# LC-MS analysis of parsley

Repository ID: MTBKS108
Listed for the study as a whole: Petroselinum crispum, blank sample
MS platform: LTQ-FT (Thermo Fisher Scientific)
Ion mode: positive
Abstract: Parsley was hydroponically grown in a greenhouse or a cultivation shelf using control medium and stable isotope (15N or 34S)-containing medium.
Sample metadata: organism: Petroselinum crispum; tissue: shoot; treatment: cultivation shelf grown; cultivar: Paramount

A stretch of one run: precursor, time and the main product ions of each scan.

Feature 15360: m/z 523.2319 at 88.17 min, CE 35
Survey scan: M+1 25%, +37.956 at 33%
177.0680 999
179.0469 180
183.9861 119
227.0052 99
241.1706 82
252.2630 81
253.0447 81
277.2184 80
281.2581 101
293.2759 110
309.3198 143
311.2898 237
329.2365 197
337.3730 126
338.3959 115
355.4359 77
357.3027 127
373.0667 85
419.3785 110
449.1771 114
463.0861 245
463.6895 103
465.4077 230
477.0904 132
487.5341 75
503.8494 77
504.5878 390
505.3499 940

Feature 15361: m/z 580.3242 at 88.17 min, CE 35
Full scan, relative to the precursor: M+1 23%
213.2205 66
267.2043 32
269.2245 266
287.1968 791
312.3428 336
341.2974 999
392.2988 251
410.1946 635
439.3886 306
446.1757 50
464.3370 156
482.2808 297
561.3474 122
562.3860 107

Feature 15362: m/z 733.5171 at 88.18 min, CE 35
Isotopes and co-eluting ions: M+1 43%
221.1438 267
225.2831 136
235.1077 133
250.0150 127
261.2732 185
263.3083 196
291.2512 204
325.2147 558
326.2126 174
353.3247 402
354.1672 245
363.4094 152
367.2567 137
381.4637 201
382.2325 148
383.3718 275
391.4244 166
491.3621 127
513.4992 320
525.4154 221
526.3449 149
593.5248 195
599.4677 345
600.3946 182
641.5801 467
642.6258 182
715.6223 815
716.6191 999

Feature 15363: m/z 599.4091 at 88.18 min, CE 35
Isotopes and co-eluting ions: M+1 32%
203.0844 67
207.1841 61
221.1683 314
271.2237 52
281.3217 71
283.3038 60
289.1733 70
291.1329 49
299.2733 71
301.3367 59
307.2855 50
327.4072 58
359.4293 50
373.1983 52
377.3676 76
391.2448 155
409.4601 64
427.2081 77
441.4211 77
453.3748 58
489.5362 50
507.4744 999
538.1695 53
557.0327 75
563.3984 181
580.5843 119
581.4521 849
582.1088 53

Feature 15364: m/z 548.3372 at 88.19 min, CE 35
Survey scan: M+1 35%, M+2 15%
407.4147 999
529.3883 45
530.4261 101

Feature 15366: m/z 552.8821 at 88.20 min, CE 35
294.2443 34
337.2694 40
411.3802 999
412.3823 64
507.3763 31
516.3242 31
534.2883 180
535.2803 122

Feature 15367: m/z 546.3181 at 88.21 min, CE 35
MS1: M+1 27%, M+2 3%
405.3049 50
406.3716 262
407.3886 999
529.3176 58
530.3431 96

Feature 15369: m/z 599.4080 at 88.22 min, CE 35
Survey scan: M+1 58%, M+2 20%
207.1247 46
211.1808 54
221.1838 440
235.1574 47
241.2330 61
281.1593 63
311.3378 72
325.2599 55
331.3616 51
351.3181 59
359.3442 85
365.2724 127
371.3380 50
377.2937 64
387.3476 51
391.3467 119
395.3325 55
415.1905 84
419.2607 63
441.4916 118
500.9600 61
507.3912 999
538.3247 53
539.3461 87
553.3972 73
563.4209 128
580.5068 157
581.4582 841

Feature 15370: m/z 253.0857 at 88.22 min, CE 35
80.9681 50
95.0297 86
103.1147 55
129.0939 74
137.0644 76
146.9278 98
151.0350 999
151.9893 107
156.9877 62
165.1425 72
169.1233 67
171.1169 83
175.0178 65
177.0053 62
179.0422 74
181.0273 67
183.1136 75
185.2110 65
193.1816 125
197.0984 209
207.1357 81
211.2045 170
212.0241 101
217.1853 106
225.2128 232
235.2347 656
237.1763 99
238.1354 300

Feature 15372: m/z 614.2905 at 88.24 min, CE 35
248.2245 52
317.1102 50
318.8638 53
351.2792 62
367.4275 64
393.2820 99
419.7678 48
429.3348 55
439.3101 65
478.4329 62
521.2427 52
540.4011 117
541.3217 73
543.3633 53
547.4125 107
551.8382 48
553.0967 78
555.2225 116
559.4611 73
567.5455 57
569.6025 100
577.4807 101
578.4178 60
581.2125 82
582.3312 57
585.3251 137
595.3596 999
596.5229 511

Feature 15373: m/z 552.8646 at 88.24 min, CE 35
294.1891 52
337.3149 33
411.3331 999
412.3405 78
479.1693 30
496.5361 46
521.4788 31
534.4233 145
535.4462 90

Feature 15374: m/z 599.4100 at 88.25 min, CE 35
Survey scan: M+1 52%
183.1711 58
195.1820 56
209.1742 120
211.1471 58
221.0223 426
233.1059 93
251.2321 67
275.1995 67
297.1916 61
299.1966 93
313.3695 59
341.3872 77
364.3430 53
369.1866 119
373.1577 70
387.3377 90
389.3487 105
391.4125 122
395.3521 59
419.4586 77
433.2266 54
441.3448 135
489.4698 94
507.4162 999
525.5323 128
538.2167 121
563.4882 276
581.3376 892

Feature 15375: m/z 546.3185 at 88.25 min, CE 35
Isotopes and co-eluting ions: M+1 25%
405.4865 78
406.4017 292
407.4586 999
529.4074 76
530.3405 97

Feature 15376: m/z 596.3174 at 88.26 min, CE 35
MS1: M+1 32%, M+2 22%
269.2977 130
287.2619 245
301.2589 62
302.2284 67
357.2558 226
392.2617 52
410.3569 190
413.2840 70
422.9028 43
438.7531 45
455.3221 999
480.1496 45
493.5244 59
498.0033 108
509.4328 49
513.5359 48
521.2354 97
522.4792 46
535.3206 59
536.6166 45
537.4455 58
550.2955 77
560.4550 75
565.2291 47
567.6753 60
569.5844 70
577.5903 403
578.3408 366

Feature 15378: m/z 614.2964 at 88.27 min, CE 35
211.1529 65
257.2112 58
271.3155 63
293.0737 59
373.2552 61
395.3012 57
396.6711 81
433.2963 88
482.2684 67
496.3921 63
505.5374 84
515.5393 77
533.4326 68
537.1600 72
539.2172 155
543.3608 65
550.6724 82
553.3126 83
554.6973 152
567.3820 97
568.1434 61
570.5463 57
577.4101 54
579.2268 67
585.5053 66
595.4591 999
596.3196 577
605.1506 104

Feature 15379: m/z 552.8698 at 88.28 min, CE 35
294.0230 31
411.3564 999
412.3960 68
507.2645 64
534.2859 156
535.3457 105

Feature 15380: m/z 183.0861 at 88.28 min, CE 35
68.9673 42
111.0062 38
123.0427 61
129.0026 89
141.9728 91
146.9984 573
155.0123 35
164.9583 999

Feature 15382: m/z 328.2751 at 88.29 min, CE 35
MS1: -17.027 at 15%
95.0302 31
123.0095 37
129.0643 50
130.9300 36
141.1330 34
143.0526 36
153.0429 67
154.0684 46
155.1224 50
169.1347 36
213.1633 44
214.0735 45
215.0176 104
216.0898 254
227.2399 48
228.2114 57
229.1584 99
230.1368 144
233.0309 91
234.1100 193
249.2128 55
250.2311 64
252.0689 70
269.1815 49
282.3264 52
292.3105 67
309.3161 593
310.2966 999

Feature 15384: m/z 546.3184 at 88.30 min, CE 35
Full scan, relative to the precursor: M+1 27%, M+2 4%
380.2751 33
387.4761 32
405.3323 999
528.3257 125

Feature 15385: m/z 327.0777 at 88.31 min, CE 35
128.9607 51
143.0193 35
152.0315 42
153.0749 81
155.0669 34
171.0535 47
213.0121 68
214.9788 358
227.1112 56
228.1080 111
229.1482 181
232.9932 354
249.1754 64
251.0272 116
281.3407 35
291.1942 76
309.2318 999

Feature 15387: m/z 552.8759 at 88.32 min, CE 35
294.2913 46
395.2504 44
411.3369 999
495.9376 47
534.4210 192
535.3434 217

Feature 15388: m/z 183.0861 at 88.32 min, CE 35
68.9710 57
110.9941 34
123.0324 41
129.0322 105
141.9679 67
146.9807 639
155.0269 36
164.9884 999

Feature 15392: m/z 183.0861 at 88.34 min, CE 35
69.0236 39
111.0179 33
122.9662 59
128.9791 94
141.8283 95
146.9856 536
155.1380 32
164.9674 999

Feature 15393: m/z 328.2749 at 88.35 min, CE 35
94.9352 48
110.8875 47
128.9899 87
141.0016 45
143.0058 66
152.9716 82
154.0256 73
182.9969 45
215.1278 112
216.0833 231
227.0034 47
228.1257 51
229.1320 109
230.0821 176
233.1076 139
234.0225 319
249.2400 89
250.2686 71
252.0347 97
269.3166 64
282.2875 51
291.3314 58
292.1558 72
299.2156 46
300.2444 49
309.2376 734
310.2395 999
311.2629 46

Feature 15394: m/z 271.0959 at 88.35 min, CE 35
202.9897 999

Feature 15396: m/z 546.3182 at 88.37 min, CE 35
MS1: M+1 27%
319.2700 32
405.3477 999
528.3812 131

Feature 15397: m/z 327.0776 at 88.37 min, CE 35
111.0020 33
129.0112 39
152.0280 44
153.0445 101
169.1467 33
171.1080 49
213.0471 72
214.9863 436
227.0390 76
228.1092 105
229.1731 170
232.9977 416
249.1392 81
250.9747 119
291.1142 76
309.2147 999

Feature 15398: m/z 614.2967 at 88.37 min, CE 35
235.1850 84
325.3326 75
379.2421 68
405.4617 50
407.4661 65
423.1920 61
429.2037 67
438.3269 47
449.2822 66
451.3010 66
457.3677 50
465.3708 46
497.7308 46
512.4354 51
536.3523 56
538.4706 59
553.3480 70
554.8279 47
555.4587 66
559.2609 61
569.3848 57
577.5156 69
578.6027 82
579.5819 45
581.4864 90
585.3715 50
595.4748 999
596.6387 428

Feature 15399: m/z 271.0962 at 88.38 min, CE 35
202.9754 999

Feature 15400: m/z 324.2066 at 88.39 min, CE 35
212.0927 40
268.1689 999

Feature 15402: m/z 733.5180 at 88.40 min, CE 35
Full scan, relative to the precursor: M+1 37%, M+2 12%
211.2166 144
221.1091 554
261.2130 182
263.2930 203
289.3254 216
299.2622 143
307.2241 148
325.1306 626
341.2865 173
349.3262 327
351.2829 306
353.4002 579
365.3213 172
367.0552 148
381.2383 226
383.3608 378
385.2905 185
491.3560 175
506.9977 158
513.5145 477
525.5046 592
539.5553 142
565.4509 152
599.5613 696
641.5667 480
659.5106 179
697.4939 197
715.5283 999

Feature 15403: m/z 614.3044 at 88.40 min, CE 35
265.3004 81
277.2641 83
289.1729 75
315.6635 97
325.1923 92
352.4296 121
366.1743 71
387.3815 74
391.1536 89
425.3098 110
433.4250 85
435.7495 132
464.5253 130
493.5742 117
497.3641 75
498.6560 72
504.4780 73
539.8444 109
549.7908 123
553.5129 108
556.4193 105
567.8110 171
577.5670 93
579.2932 126
586.3792 72
595.4872 999
596.4368 456
597.3096 106

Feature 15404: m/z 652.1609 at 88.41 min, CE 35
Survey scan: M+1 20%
271.0677 999
272.1641 173
433.1450 58
475.2230 34
519.1741 595
520.2299 198
565.1936 50
633.5235 71

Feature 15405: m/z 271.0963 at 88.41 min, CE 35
202.9688 999

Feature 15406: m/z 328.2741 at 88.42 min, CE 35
110.8407 41
128.9152 71
143.0220 56
153.0760 66
154.0938 61
155.0306 49
213.1510 55
214.2536 52
215.1098 148
216.0074 237
226.9678 52
228.1314 57
229.0800 132
230.1528 153
233.0181 148
234.0814 248
249.1913 59
250.1719 54
251.0714 36
252.1569 58
269.2869 44
281.0750 41
282.1404 69
291.2431 33
292.1082 53
299.3139 31
309.2277 726
310.2594 999

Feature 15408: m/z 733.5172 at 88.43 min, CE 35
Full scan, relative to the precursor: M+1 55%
221.1194 234
225.1801 127
235.2796 130
237.2887 105
253.2173 87
265.3218 141
291.3384 138
293.2420 102
305.2164 106
307.2730 125
325.1839 309
351.3199 139
353.4202 242
381.2998 260
383.2949 164
385.2960 157
391.1473 122
491.3368 181
507.6074 133
513.3281 155
525.5952 276
531.4767 133
563.4681 90
599.4514 490
641.5455 293
689.6711 90
697.6169 188
715.5315 999

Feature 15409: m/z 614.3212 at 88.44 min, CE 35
233.0167 113
254.9992 113
299.1646 107
303.2023 151
311.2362 153
410.9522 129
441.4484 120
460.0036 109
461.4155 121
463.4518 148
485.3155 126
504.2007 130
505.1993 160
521.4666 225
523.3368 103
536.4702 132
539.4190 209
558.2180 118
567.2162 230
568.5589 170
577.5054 284
578.6640 167
579.5675 180
584.2952 149
585.4070 109
595.5206 999
596.4142 960
597.4810 176

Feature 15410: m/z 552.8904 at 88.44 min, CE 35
255.0371 53
295.3275 48
313.0963 51
319.1175 43
328.6711 39
346.6731 43
361.6998 46
411.4471 999
412.4674 96
450.4617 48
463.3651 47
479.3815 55
481.2706 100
490.3638 55
493.5642 121
494.4581 43
495.4587 74
496.3989 69
502.9459 50
504.4211 42
505.9929 68
507.4564 57
509.3524 67
511.3338 46
517.3973 183
521.2858 72
534.3094 401
535.4141 195

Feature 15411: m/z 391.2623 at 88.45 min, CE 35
148.9929 244
167.0300 104
183.1011 95
199.1128 89
209.1415 172
233.2148 115
235.2043 121
261.0788 86
263.1745 121
267.2241 105
269.2486 92
271.1694 107
279.1640 91
282.2777 133
289.1906 118
291.2973 107
293.2091 91
295.2957 159
299.1910 94
307.3022 131
317.3176 91
331.2088 99
335.1757 122
345.4149 101
347.4133 109
355.2900 138
363.3696 144
373.3055 999

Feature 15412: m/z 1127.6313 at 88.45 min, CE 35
366.2400 288
452.3610 237
484.4273 112
492.2558 146
692.5237 736
722.1026 204
729.5065 256
754.7191 303
766.6704 302
772.0090 221
781.4475 179
817.2339 204
845.8737 428
849.6908 338
885.8594 162
913.3073 54
914.1273 236
943.3827 129
944.0795 213
951.5795 352
999.9067 171
1023.0448 187
1068.1595 229
1092.0580 283
1097.6807 113
1108.4817 999
1109.8210 316

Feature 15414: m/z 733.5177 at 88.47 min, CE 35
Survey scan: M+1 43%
221.2464 153
235.1194 141
251.2908 78
283.2663 66
287.2097 73
291.3485 218
307.3020 64
325.2474 103
345.1802 108
353.3637 306
363.3610 80
381.3901 112
421.4330 68
491.2299 130
507.3500 136
525.5075 333
543.7006 82
553.5916 69
561.4869 109
599.3087 289
633.7221 79
641.4786 397
673.7043 98
687.8025 69
689.5411 85
697.7408 162
701.5552 94
715.4935 999

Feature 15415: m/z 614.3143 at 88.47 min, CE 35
253.0096 118
289.3469 98
293.1920 180
308.3049 92
351.1655 97
357.3088 97
361.2087 97
362.4034 207
379.4087 89
419.1780 83
445.9673 121
462.5411 81
479.5417 169
485.3660 97
499.4647 142
537.5225 110
541.4431 138
549.7308 80
555.5432 171
559.9373 95
561.9696 107
569.3602 125
578.4653 141
581.4653 117
583.4034 86
595.4825 999
596.4597 652
597.2736 189

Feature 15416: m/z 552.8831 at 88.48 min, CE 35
223.0573 46
227.0168 95
252.2063 87
337.3882 52
367.3083 57
371.1130 64
386.2571 39
401.3010 60
407.3527 38
411.3032 999
412.2350 54
425.1240 68
432.6733 56
449.2882 97
463.5409 48
475.2542 37
488.3152 51
492.6508 56
495.4235 113
496.7080 140
507.3382 109
509.4170 125
516.3979 95
517.4244 92
524.5486 61
525.2792 46
534.4266 366
535.4845 342

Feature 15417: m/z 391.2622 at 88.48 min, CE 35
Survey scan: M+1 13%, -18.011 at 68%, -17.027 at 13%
149.0869 204
197.1161 89
199.1194 89
209.1418 120
211.1071 91
223.1913 98
225.1906 75
229.2184 76
233.0381 114
251.2548 84
253.2775 131
263.1852 125
269.2728 76
277.2928 76
279.1043 169
282.2923 133
289.1559 98
291.1688 121
307.1989 130
317.2169 129
331.3078 82
333.2723 89
335.3203 138
345.4237 111
347.3670 83
355.3031 149
363.3665 117
373.2757 999

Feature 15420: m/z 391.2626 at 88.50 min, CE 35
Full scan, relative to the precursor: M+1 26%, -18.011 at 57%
149.0727 253
197.1062 113
209.1417 113
211.2083 117
223.1288 120
225.1728 98
227.2141 105
233.1181 151
251.1056 132
261.2092 113
263.2089 174
265.0404 113
275.3271 109
277.3161 149
279.2607 124
282.1926 116
291.3562 108
293.2552 102
295.2629 143
317.2618 160
331.3443 101
335.1932 223
345.4042 107
347.2216 120
355.3910 180
363.3245 201
372.6954 273
373.3198 999

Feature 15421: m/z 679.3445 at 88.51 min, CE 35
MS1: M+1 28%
253.1198 63
269.2153 63
291.2833 80
359.2612 66
365.2728 67
393.2863 92
417.2264 121
424.4964 68
433.4054 94
435.0564 92
437.4437 66
454.3572 70
503.2250 104
507.1653 324
529.4317 133
547.2659 104
610.8837 146
616.7031 127
619.5566 131
625.0338 71
633.4816 186
634.6518 71
643.4689 128
651.5383 65
660.6143 634
661.4404 999
662.0494 78
670.1932 70

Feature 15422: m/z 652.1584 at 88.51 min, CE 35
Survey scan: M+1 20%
271.0830 999
272.2008 141
433.1869 50
519.1670 562
520.1608 177
565.1361 71
633.3795 62

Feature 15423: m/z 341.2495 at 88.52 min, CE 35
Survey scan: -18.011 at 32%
247.3043 39
305.2766 33
323.2638 999

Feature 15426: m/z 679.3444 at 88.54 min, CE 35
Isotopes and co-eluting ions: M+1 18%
271.2286 107
340.4171 89
356.0058 77
428.1865 141
448.9271 146
481.2617 102
493.3624 226
498.3123 87
505.5136 121
506.5260 111
507.4423 575
516.5717 178
528.8514 70
560.8454 128
575.4056 108
581.2175 94
590.5799 80
593.5568 95
596.4355 103
605.5908 77
612.3410 87
635.5164 113
642.2772 82
643.4532 274
646.4443 103
647.5801 76
660.6289 466
661.5114 999

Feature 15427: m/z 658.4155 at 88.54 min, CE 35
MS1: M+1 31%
267.2019 80
335.3225 70
376.3464 110
391.2905 82
422.8965 67
431.4496 95
443.4357 111
456.5392 98
461.5164 882
469.4049 82
474.2921 243
477.4357 120
517.5820 174
522.5095 67
532.7864 90
554.5478 66
555.4041 101
578.1010 72
586.4760 95
587.2740 106
599.4460 310
605.4555 364
611.6981 149
612.4390 167
630.2305 82
639.1846 513
640.4246 999
641.2147 163

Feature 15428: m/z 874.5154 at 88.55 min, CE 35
318.3733 130
378.9432 153
505.3939 326
533.6093 264
536.5420 101
549.0780 112
561.4915 102
566.1716 183
572.7923 114
584.1617 139
605.8729 87
617.3965 439
618.4133 158
657.7693 210
659.5643 114
687.2458 87
694.6418 167
710.6515 113
711.6740 149
760.7198 199
785.7583 336
789.6616 169
791.5436 103
803.6641 189
815.5372 375
823.7648 228
855.7264 999
856.4491 977
